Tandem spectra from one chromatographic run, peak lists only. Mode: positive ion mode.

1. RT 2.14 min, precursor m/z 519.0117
Tall [> 40 %]:
247.9344	339.9690	498.4889	507.4990
Medium [10–40 %]:
339.9375	340.9456	341.4246	343.8604	348.8018	353.2925	363.7951	413.9456	418.7908	429.8488	429.9539	442.5083	444.4692	453.8055	465.8324	489.6547	507.1668	507.5627

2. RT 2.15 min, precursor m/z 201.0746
Tall [> 40 %]:
154.9548	201.0759
Medium [10–40 %]:
155.9168	159.9719	166.9559	173.0299	174.9898	176.9716	178.9821	191.9357

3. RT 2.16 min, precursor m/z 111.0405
Tall [> 40 %]:
88.0225	97.0287	100.0379
Medium [10–40 %]:
87.0062	98.9308	99.8789
Short [≤ 10 %]:
97.0701

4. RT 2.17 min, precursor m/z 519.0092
Tall [> 40 %]:
498.4907	507.4974
Medium [10–40 %]:
246.9189	282.8985	321.9222	340.9602	351.9903	353.8703	390.8938	399.0982	416.3474	424.4810	425.8577	442.5397	451.9160	459.6761	466.4728	470.8438	472.8282	480.9793	503.2348	508.0044

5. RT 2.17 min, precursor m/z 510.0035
Tall [> 40 %]:
399.8369	498.4929	507.4994
Medium [10–40 %]:
299.9343	321.9750	348.8677	358.7979	361.7961	375.8448	376.8252	378.9102	393.8287	394.1476	426.2641	433.9506	451.4864	451.9621	458.8541	469.4735	471.8062	481.3012	508.0059

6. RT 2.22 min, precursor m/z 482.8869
Tall [> 40 %]:
374.8274	386.8978	428.8542	435.8372	464.8687	482.8832
Medium [10–40 %]:
306.3473	310.9167	314.8585	334.8571	392.7772	392.8388	393.8310	403.8679	410.8502	418.8217	419.8359	429.8495	433.8416	447.8613	462.8475	465.8779

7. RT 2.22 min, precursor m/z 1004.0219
Tall [> 40 %]:
943.9843
Medium [10–40 %]:
86.9080	702.5784	739.6337	748.0074	762.6068	848.5833	943.8989	945.0025	945.9758
Short [≤ 10 %]:
565.9624	590.7216	713.1797	869.1444	901.9885	905.7123	922.0226	944.2076	944.4237	954.6805	957.9919	959.9750

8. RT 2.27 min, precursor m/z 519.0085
Tall [> 40 %]:
507.4961
Medium [10–40 %]:
247.9292	340.9404	342.9817	355.8787	371.8465	392.8660	395.4868	404.4879	419.8451	424.3396	454.8163	476.4886	494.5043	497.8079	498.4914	498.7161	498.9779	499.1776	507.9935	509.9940	516.5115

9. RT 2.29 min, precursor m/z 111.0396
Tall [> 40 %]:
88.0233	97.0286
Medium [10–40 %]:
78.0011	79.0180	91.0293	99.0136	100.0300	109.0364
Short [≤ 10 %]:
78.8974	86.9998	96.0066

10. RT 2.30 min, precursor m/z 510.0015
Tall [> 40 %]:
269.8391	301.9202	389.8599	422.2758	423.3247	466.1520	498.5040	498.9974	507.5050	508.0135
Medium [10–40 %]:
234.1079	319.8830	338.8967	361.9537	379.8247	404.9933	409.7989	424.9716	433.9430	435.3368	479.8252	498.5330

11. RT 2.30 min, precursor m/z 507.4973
Tall [> 40 %]:
498.4924	507.4967
Medium [10–40 %]:
237.8658	247.9373	248.9276	321.9317	350.9757	378.8925	391.8434	395.8267	399.9626	417.8331	418.8629	454.9274	463.8108	468.8109	474.8328	476.8174	477.3205	480.4890	488.8097	492.7872

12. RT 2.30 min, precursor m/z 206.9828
Tall [> 40 %]:
152.9541	188.9753
Medium [10–40 %]:
103.9709	170.9580	177.9621	188.0146

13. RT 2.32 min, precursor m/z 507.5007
Tall [> 40 %]:
507.4968
Medium [10–40 %]:
232.9251	257.1043	348.3961	360.3748	372.2578	410.8456	430.3736	453.9376	459.3072	461.8043	462.8057	491.8174	497.7943	498.4948	498.9915	499.3235
Short [≤ 10 %]:
401.8542	427.8381	451.9832	492.8227	499.1208

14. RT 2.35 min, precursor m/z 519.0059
Tall [> 40 %]:
498.4948	507.4975
Medium [10–40 %]:
253.9186	263.9188	320.9193	393.4593	419.8480	424.8380	426.3301	434.9288	438.8457	442.8358	444.7854	453.9580	454.9342	461.0091	474.7862	498.9901	499.4930	503.1755	508.0001	516.4928

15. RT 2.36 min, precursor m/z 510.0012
Tall [> 40 %]:
507.5028
Medium [10–40 %]:
243.8707	296.3691	297.9645	321.9870	385.4768	395.8097	401.2959	402.8390	407.8481	427.3622	433.9565	438.8369	444.8317	448.8649	461.8144	462.3354	498.4878	498.5152	498.9992	507.9878	508.3350

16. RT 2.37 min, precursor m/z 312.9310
Tall [> 40 %]:
276.9060	312.9354
Medium [10–40 %]:
224.8827	231.8918	233.8384	251.9156	256.8780	258.8962	261.9344	263.9234	276.9469	278.9253	279.9110	281.9000	291.0023	294.9166	295.0445	298.9003	299.9104
Short [≤ 10 %]:
267.9376	284.9158

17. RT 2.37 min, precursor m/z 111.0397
Tall [> 40 %]:
79.0186	88.0241	89.0191	100.0320
Medium [10–40 %]:
90.0079	91.0310	92.9498	97.0277

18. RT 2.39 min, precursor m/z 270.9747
Tall [> 40 %]:
234.9544	252.9707
Medium [10–40 %]:
113.0749	191.9436	194.8972	216.9402	230.9293	235.1413	243.9215	250.9459	251.1030	251.9050	254.9671	260.8940	261.9043	269.1803	270.9724
Short [≤ 10 %]:
216.8701	233.9686	248.9374	253.9659	264.9056

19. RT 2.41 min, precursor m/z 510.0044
Tall [> 40 %]:
498.4926	507.5069
Medium [10–40 %]:
229.9280	267.0894	271.9321	285.8792	286.3510	341.8627	360.8542	395.4846	417.8138	438.8060	442.4984	449.8254	464.8806	469.7912	489.3216	489.8828	493.0521	499.0120	504.1311	508.0057

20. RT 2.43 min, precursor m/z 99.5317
Tall [> 40 %]:
79.0174	88.0217
Medium [10–40 %]:
82.0222	90.0177	91.0226	97.0301

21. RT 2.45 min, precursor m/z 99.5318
Tall [> 40 %]:
79.0175	88.0230	97.0284
Short [≤ 10 %]:
78.9866

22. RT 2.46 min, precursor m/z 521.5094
Tall [> 40 %]:
498.4884	507.5004
Medium [10–40 %]:
216.9231	226.9445	229.0365	304.8723	312.9621	386.8703	395.9895	396.8393	414.8851	426.8441	466.8224	471.3253	489.3252	493.5187	501.7943	506.2986	507.9984	508.0338	508.5083	510.0019

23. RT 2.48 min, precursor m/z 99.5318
Tall [> 40 %]:
79.0176	88.0238
Medium [10–40 %]:
97.0300

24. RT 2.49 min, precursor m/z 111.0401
Tall [> 40 %]:
88.0251	99.0126
Medium [10–40 %]:
79.0115	100.0373

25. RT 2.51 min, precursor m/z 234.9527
Tall [> 40 %]:
234.9521
Medium [10–40 %]:
216.9395
Short [≤ 10 %]:
84.9664	163.0240	163.9448	180.9210	191.9404	198.9278	200.9176	217.0719	225.0585	233.0789

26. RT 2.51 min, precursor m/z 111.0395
Tall [> 40 %]:
79.0192	88.0221	97.0120	100.0300	111.0419

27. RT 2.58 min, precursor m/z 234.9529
Tall [> 40 %]:
234.9519
Medium [10–40 %]:
97.0757	198.9355	217.9305
Short [≤ 10 %]:
200.9471	217.0787	230.0110

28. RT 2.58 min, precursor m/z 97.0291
Tall [> 40 %]:
78.9954

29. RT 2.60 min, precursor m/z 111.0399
Tall [> 40 %]:
79.0218	88.0229	96.0095
Medium [10–40 %]:
99.0691

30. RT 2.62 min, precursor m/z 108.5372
Tall [> 40 %]:
89.9584	99.0114	100.0314

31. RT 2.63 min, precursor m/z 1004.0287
Tall [> 40 %]:
943.9966
Medium [10–40 %]:
84.0885	460.8074	944.9924
Short [≤ 10 %]:
296.0953	485.9076	546.3450	637.2740	728.1466	776.6266	806.5980	891.1921	925.2744	943.8353	945.9863	946.3806	949.0530	970.1381

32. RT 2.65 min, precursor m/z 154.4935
Tall [> 40 %]:
125.0027	133.9811	137.0564	137.9657	142.9851	145.9848	152.0645

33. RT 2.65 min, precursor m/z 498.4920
Tall [> 40 %]:
286.9004	297.8326	303.8745	322.8263	343.8113	344.3099	362.8493	372.7810	382.8583	385.2907	386.8472	393.3405	397.7809	410.8332	414.9291	415.8486	442.1266	446.8446	449.8489	458.8454	459.3167	481.0977

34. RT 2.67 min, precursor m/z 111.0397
Tall [> 40 %]:
79.0190	88.0211	97.0272	100.0307
Medium [10–40 %]:
78.8784	84.9221	99.9452
Short [≤ 10 %]:
84.0143

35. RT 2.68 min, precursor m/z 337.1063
Tall [> 40 %]:
337.1045
Medium [10–40 %]:
308.9185
Short [≤ 10 %]:
213.8813	238.9015	239.2415	243.8659	253.2573	258.8984	261.8729	265.8661	275.0503	288.8981	290.8901	292.9036	294.9251	298.8769	310.9011	315.9458	318.9113	320.9073	334.9003	335.2255

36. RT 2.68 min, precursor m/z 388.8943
Tall [> 40 %]:
296.8384	332.8526	368.8809	388.8976
Medium [10–40 %]:
233.8949	238.8731	256.8803	282.9016	292.9059	297.2691	314.9287	318.8694	334.8780	336.8942	339.3852	347.7981	359.8633	369.8751	370.9044	372.8758	377.9003	380.8825

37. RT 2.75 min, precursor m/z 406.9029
Tall [> 40 %]:
232.9379	350.8813	368.8857	375.8941	387.8982	388.8884	398.8499
Medium [10–40 %]:
215.0150	243.8595	263.8224	267.8694	282.8823	296.9038	316.8535	323.8199	332.8534	366.3500	370.8826	389.8503	390.3527	390.8946	404.9010

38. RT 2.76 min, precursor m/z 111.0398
Tall [> 40 %]:
88.0224	99.0150
Medium [10–40 %]:
79.0167	81.0139	93.9571	97.0281	98.9744	100.0324	111.0406
Short [≤ 10 %]:
74.9773	101.1388

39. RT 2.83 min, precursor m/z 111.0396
Tall [> 40 %]:
88.0236	97.0270
Medium [10–40 %]:
79.0163	87.0041	88.0584	91.0256	91.9139	98.0260	100.0335	101.0403	105.0157	109.0382
Short [≤ 10 %]:
90.0180

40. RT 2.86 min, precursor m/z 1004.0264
Tall [> 40 %]:
943.9909
Medium [10–40 %]:
86.0923	608.7182	734.0616	771.6129	800.5786	804.1623	810.6432	923.6492	933.0887	944.9805
Short [≤ 10 %]:
675.7145	832.2306	833.2400	871.9524	939.5930	946.0417

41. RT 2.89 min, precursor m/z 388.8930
Tall [> 40 %]:
298.8343	310.9151	316.8484	352.8720	368.8862	372.9007	388.8952
Medium [10–40 %]:
272.8843	274.9044	282.8282	296.8767	314.8593	330.3858	332.3964	334.8616	336.8723	340.4135	341.2374	354.8795	359.2498	370.8809	386.8906

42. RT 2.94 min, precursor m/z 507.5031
Tall [> 40 %]:
498.4915	507.4965
Short [≤ 10 %]:
224.9283	287.8705	295.8772	324.3862	331.8893	334.8618	341.4069	346.2882	360.8661	385.7942	390.8642	413.9132	438.8018	442.4814	443.3222	478.3094	480.4825	480.8368	488.8159	505.9644

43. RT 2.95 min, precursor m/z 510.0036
Tall [> 40 %]:
498.5025	507.4980
Medium [10–40 %]:
442.8262	458.9381	498.9946	507.9992
Short [≤ 10 %]:
236.9632	268.9288	293.8763	320.8770	377.8804	395.4875	399.3744	401.3559	442.9844	454.7802	454.9248	455.8127	458.8385	465.7913	474.8132	506.8304

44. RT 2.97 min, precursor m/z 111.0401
Tall [> 40 %]:
88.0243	97.0282	99.0138
Medium [10–40 %]:
77.9997	79.0203	87.0043	88.0651	91.0322	100.0361
Short [≤ 10 %]:
74.9760	99.9082	99.9419

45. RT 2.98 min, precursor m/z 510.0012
Tall [> 40 %]:
498.4902	507.5011
Medium [10–40 %]:
166.0301	247.9314	248.9122	250.9086	288.0111	296.9492	320.9201	321.9328	349.0040	365.8099	395.4763	446.8285	454.9440	484.7733	492.3559	492.7768	494.3000	497.4917	507.6047	508.0133

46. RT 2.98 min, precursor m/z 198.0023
Tall [> 40 %]:
197.9999
Medium [10–40 %]:
134.9467	156.9732	166.9499	174.9872
Short [≤ 10 %]:
163.9932	170.0503	173.9673	178.9933	181.0089	181.9848	192.9681	193.9342	194.9059

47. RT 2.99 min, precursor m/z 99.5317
Tall [> 40 %]:
88.0222	97.0297
Medium [10–40 %]:
79.0162	80.9902	87.0015	89.0276
Short [≤ 10 %]:
79.9462

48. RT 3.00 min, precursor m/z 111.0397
Tall [> 40 %]:
87.0025	88.0090	97.0288	99.0154	100.0300	109.0352

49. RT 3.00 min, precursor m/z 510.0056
Tall [> 40 %]:
498.4971	507.5020
Medium [10–40 %]:
227.9330	256.9763	271.9190	330.9274	341.9377	389.8713	404.9783	437.9575	451.4921	474.9507	480.4846	482.4832	498.6510	503.4123	508.0013	508.4896
Short [≤ 10 %]:
377.8946	392.8263	443.3134	446.8654

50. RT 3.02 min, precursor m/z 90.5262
Tall [> 40 %]:
88.0230
Medium [10–40 %]:
79.0173
Short [≤ 10 %]:
88.5216

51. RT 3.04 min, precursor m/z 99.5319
Tall [> 40 %]:
79.0177	88.0226
Medium [10–40 %]:
80.0175	80.9920	96.0113	97.0263

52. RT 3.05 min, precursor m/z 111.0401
Tall [> 40 %]:
79.0203	100.0312
Medium [10–40 %]:
74.9739	87.0006	96.0077	99.9668
Short [≤ 10 %]:
88.1013

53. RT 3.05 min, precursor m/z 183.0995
Tall [> 40 %]:
97.9680	133.9795	159.9677	172.9685	183.0997
Medium [10–40 %]:
113.9601	115.9684	123.0421	130.9676	134.9778	141.9624	142.9745	147.9884	154.9589	157.0847	160.9750	162.0066	163.9612	166.9857	170.9622	176.1068	177.9830

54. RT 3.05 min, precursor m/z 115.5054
Tall [> 40 %]:
106.4988

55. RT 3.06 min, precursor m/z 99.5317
Tall [> 40 %]:
88.0250	97.0291
Medium [10–40 %]:
79.0177	97.0074
Short [≤ 10 %]:
87.0022	96.0060

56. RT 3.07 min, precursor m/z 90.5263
Tall [> 40 %]:
88.0224
Medium [10–40 %]:
79.0200	88.5252

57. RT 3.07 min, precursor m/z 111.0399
Tall [> 40 %]:
77.9983	79.0170	87.0033	96.0115	97.0284	100.0099	105.0153	109.0371
Medium [10–40 %]:
93.9544	100.0302
Short [≤ 10 %]:
88.0376	100.1017	101.0043

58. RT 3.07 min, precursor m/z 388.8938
Tall [> 40 %]:
370.8838	388.8905
Medium [10–40 %]:
213.9193	254.8604	256.8885	272.8792	274.8999	284.9009	302.8473	314.8497	328.9296	330.7576	334.9117	342.3732	351.0016	351.8679	352.8775	354.8811	358.8468	368.8765	372.9007	386.8965

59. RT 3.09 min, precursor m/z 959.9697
Tall [> 40 %]:
959.9677
Short [≤ 10 %]:
419.7642	473.8693	473.9575	481.2269	673.3992	683.3429	694.6604	699.7347	749.6258	779.6048	800.0590	805.2709	822.6353	847.2816	866.3649	868.9914	905.6392	914.0538	938.2629	949.0956	957.9794

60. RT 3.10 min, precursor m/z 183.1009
Tall [> 40 %]:
159.9676	183.0976
Medium [10–40 %]:
97.9696	113.9596	124.9750	131.9665	131.9769	131.9959	133.9803	141.9444	142.9847	143.9986	145.9478	151.0644	156.9779	158.9735	160.9722	162.0084	163.9594	165.0799	177.9802
Short [≤ 10 %]:
155.1096

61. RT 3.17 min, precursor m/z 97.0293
Tall [> 40 %]:
78.9986	97.0266

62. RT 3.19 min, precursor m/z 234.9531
Tall [> 40 %]:
234.9498
Medium [10–40 %]:
198.9299	216.9346
Short [≤ 10 %]:
181.9209	193.9442	199.9307	211.9530	217.9488	219.9806

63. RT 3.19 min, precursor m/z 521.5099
Tall [> 40 %]:
498.4896	498.9876	507.4985
Medium [10–40 %]:
306.8718	310.9059	317.9458	319.9417	320.9268	321.3929	360.9289	433.9785	436.8811	439.8516	451.9545	452.4224	454.8059	457.3136	458.7865	489.4815	507.9989	509.9846	519.0021

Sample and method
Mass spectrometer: maXis
This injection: run type: blank; method: C18 reverse phase, ESI positive, maXis
Title: Shiseido skin samples
